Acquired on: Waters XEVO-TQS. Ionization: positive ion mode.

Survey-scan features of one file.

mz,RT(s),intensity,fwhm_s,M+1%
750.698,233,1.3e8,13,-
750.826,233,1.3e8,13,-
751.082,233,1.3e8,11,-
751.146,233,1.3e8,11,-
751.210,233,1.3e8,11,-
751.274,233,1.3e8,11,-
751.338,233,1.3e8,10,-
751.402,233,1.3e8,10,-
751.466,233,1.3e8,10,-
751.530,233,1.3e8,10,-
750.442,233,1.3e8,10,-
751.594,233,1.3e8,9,-
751.722,233,1.3e8,9,-
751.850,233,1.2e8,9,-
751.786,233,1.2e8,9,-
752.106,233,1.2e8,8,-
751.978,233,1.2e8,9,-
752.042,233,1.2e8,10,-
751.914,233,1.2e8,9,-
751.658,233,1.2e8,10,-
752.170,233,1.0e8,9,-
752.234,233,9.8e7,8,-
750.378,233,9.7e7,9,-
752.298,233,8.8e7,8,-
752.362,233,7.7e7,8,-
752.426,233,7.3e7,8,-
750.314,233,5.6e7,7,-
752.490,233,5.3e7,7,-
752.554,233,4.6e7,6,-
757.419,234,3.6e7,153,-
737.001,236,5.8e7,5,-
736.937,236,5.7e7,5,-
736.873,236,5.5e7,5,-
736.745,236,5.4e7,5,-
736.809,236,5.2e7,5,-
737.065,236,5.1e7,5,-
736.617,236,5.1e7,5,-
737.129,236,5.0e7,5,-
736.680,236,4.9e7,5,-
737.193,236,4.8e7,5,-
736.553,236,4.6e7,5,-
737.257,236,4.3e7,5,-
737.321,236,4.2e7,5,-
831.730,236,3.3e7,23,-
714.982,243,1.3e8,41,-
714.918,243,1.3e8,39,-
714.662,243,1.3e8,39,-
714.854,243,1.3e8,40,-
714.726,243,1.3e8,40,-
714.790,243,1.3e8,41,-
229.062,243,4.2e7,9,-
228.934,243,4.1e7,8,-
228.806,243,4.1e7,7,-
228.870,243,3.8e7,6,-
229.382,243,3.6e7,6,-
228.742,243,3.5e7,7,-
714.470,244,1.3e8,27,-
714.598,244,1.3e8,40,-
714.406,244,1.3e8,25,-
714.342,244,1.0e8,24,-
715.750,244,9.3e7,24,-
715.942,244,9.2e7,22,-
716.006,244,8.6e7,26,-
229.254,244,4.2e7,9,-
228.998,244,4.1e7,9,-
229.190,244,4.0e7,8,-
714.534,246,1.3e8,36,-
715.174,246,1.3e8,33,-
715.238,246,1.3e8,26,-
715.110,246,1.3e8,38,-
715.046,246,1.3e8,40,-
714.278,246,5.6e7,20,-
229.318,246,3.6e7,6,-
229.126,247,4.2e7,9,-
334.692,247,3.1e7,7,-
715.174,248,1.3e8,33,-
715.302,248,1.3e8,24,-
715.366,248,1.3e8,20,-
715.430,248,1.2e8,23,-
715.494,248,1.0e8,24,-
715.558,248,9.8e7,24,-
715.814,248,9.7e7,22,-
715.622,248,9.7e7,23,-
715.686,248,9.4e7,24,-
715.878,248,9.0e7,23,-
716.070,248,8.3e7,24,-
716.134,248,8.0e7,26,-
716.198,248,7.0e7,26,-
716.262,248,5.9e7,24,-
716.326,248,5.2e7,17,-
716.390,248,4.7e7,14,-
716.454,248,4.0e7,10,-
831.666,248,3.2e7,9,-
760.043,250,3.3e7,23,-
832.114,250,3.1e7,11,-
694.436,255,3.5e7,12,-
752.298,260,4.8e7,43,-
751.466,261,9.8e7,42,-
752.362,261,4.9e7,38,-
737.321,261,4.6e7,23,-
752.426,261,4.2e7,30,-
750.314,261,3.8e7,13,-
736.745,263,5.8e7,30,-
737.513,263,4.7e7,21,-
737.641,263,4.6e7,21,-
737.257,263,4.5e7,25,-
738.089,263,4.2e7,21,-
757.419,263,3.9e7,7,-
752.234,264,5.8e7,46,-
831.730,266,3.4e7,8,-
737.129,267,5.4e7,28,-
736.488,267,4.6e7,24,-
737.705,268,4.2e7,22,-
736.809,271,5.8e7,30,-
736.937,271,5.7e7,31,-
737.065,271,5.7e7,34,-
737.001,271,5.5e7,32,-
737.193,271,5.0e7,26,-
736.553,271,4.9e7,26,-
737.897,271,4.4e7,23,-
738.025,271,4.3e7,21,-
737.449,271,4.2e7,24,-
737.385,271,4.2e7,22,-
737.961,271,4.2e7,22,-
738.153,271,3.9e7,19,-
738.217,271,3.6e7,11,-
736.873,272,5.9e7,30,-
736.617,272,5.0e7,26,-
737.577,272,4.0e7,21,-
737.833,275,4.5e7,19,-
737.769,275,4.2e7,19,-
736.680,277,5.2e7,27,-
832.306,284,2.8e7,42,-
832.178,285,2.8e7,88,-
832.882,285,2.8e7,17,-
327.330,291,3.0e7,38,-
240.202,291,2.9e7,22,-
734.248,291,2.9e7,9,-
832.562,293,2.7e7,42,-
515.850,297,2.6e7,14,-
239.946,297,2.5e7,8,-
832.498,303,2.7e7,30,-
832.626,303,2.7e7,14,-
832.242,304,2.8e7,17,-
240.394,304,2.7e7,15,-
831.602,306,3.0e7,29,-
240.138,306,2.8e7,24,-
686.435,309,3.1e7,69,-
331.555,311,3.5e7,22,-
513.737,311,3.3e7,75,-
760.235,312,2.9e7,48,-
734.248,312,2.6e7,10,-
832.882,313,2.7e7,16,-
832.626,320,2.7e7,19,-
331.555,324,3.5e7,46,-
239.946,325,2.4e7,7,-
487.685,328,2.9e7,91,-
409.461,328,2.8e7,11,-
832.818,331,2.6e7,18,-
362.666,332,3.0e7,172,-
760.299,332,2.6e7,23,-
327.330,333,2.7e7,45,-
760.235,336,2.8e7,11,-
734.248,338,3.1e7,24,-
832.498,338,2.4e7,6,-
832.754,340,2.7e7,46,-
408.629,340,2.7e7,11,-
240.010,341,2.8e7,54,-
240.138,341,2.8e7,15,-
515.850,344,2.6e7,17,-
714.982,347,2.5e7,11,-
240.074,348,2.6e7,7,-
832.882,348,2.3e7,7,-
832.626,349,2.7e7,23,-
326.433,356,2.9e7,204,-
831.538,356,2.7e7,33,-
832.946,360,2.5e7,25,-
536.013,360,2.4e7,9,-
832.690,361,2.6e7,18,-
240.330,362,2.8e7,5,-
832.370,362,2.7e7,24,-
686.499,362,2.5e7,8,-
612.313,363,2.6e7,17,-
752.298,367,2.7e7,10,-
832.562,368,2.8e7,23,-
240.202,369,2.9e7,45,-
331.555,371,4.1e7,125,-
536.013,371,2.4e7,11,-
709.221,375,3.5e7,112,-
760.235,377,2.8e7,55,-
535.821,377,2.6e7,9,-
240.010,379,2.7e7,7,-
832.882,379,2.7e7,57,-
832.370,381,2.8e7,22,-
240.266,381,2.7e7,65,-
408.629,383,2.8e7,30,-
833.010,383,2.6e7,11,-
240.138,383,2.5e7,23,-
832.498,384,2.8e7,58,-
609.369,384,2.6e7,14,-
